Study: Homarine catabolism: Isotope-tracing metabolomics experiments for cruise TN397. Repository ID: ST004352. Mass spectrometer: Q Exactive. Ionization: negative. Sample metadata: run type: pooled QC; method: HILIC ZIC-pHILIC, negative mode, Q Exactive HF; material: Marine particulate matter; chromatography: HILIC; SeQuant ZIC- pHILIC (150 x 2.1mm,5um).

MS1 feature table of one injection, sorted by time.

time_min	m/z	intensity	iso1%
11.70	78.9656	8.3e4	-
11.70	160.0508	7.7e4	-
11.70	151.0616	6.1e4	-
11.70	248.7663	5.0e4	-
11.71	77.9684	1.3e5	-
11.73	194.9054	1.7e5	-
11.73	209.9339	1.4e5	-
11.73	94.9306	1.2e5	-
11.73	397.9884	1.1e5	-
11.73	170.9961	9.1e4	-
11.73	211.9119	8.2e4	-
11.74	320.0112	4.9e5	10
11.74	95.0276	9.0e4	-
11.74	315.0812	8.6e4	-
11.74	119.0604	7.0e4	-
11.74	200.0937	6.8e4	-
11.74	145.9519	6.5e4	-
11.74	146.1372	6.0e4	-
11.74	183.0670	5.1e4	-
11.76	96.9837	1.8e5	-
11.76	228.0697	5.5e4	-
11.77	315.0687	1.2e5	-
11.77	61.0430	6.6e4	-
11.77	88.9869	5.6e4	-
11.79	186.0252	2.2e5	-
11.79	202.0029	5.6e4	-
11.79	132.9932	4.6e4	-
11.80	74.0235	4.1e5	-
11.80	211.0373	3.2e5	-
11.80	168.0271	1.8e5	-
11.80	194.9964	1.4e5	-
11.80	201.0778	4.7e4	-
11.83	117.0910	6.7e4	-
11.85	143.1068	1.4e5	-
11.85	147.0421	7.5e4	-
11.86	110.0349	3.2e5	-
11.86	131.0354	3.1e5	-
11.86	147.0512	8.5e4	-
11.86	217.0827	7.4e4	-
11.86	337.0508	7.3e4	-
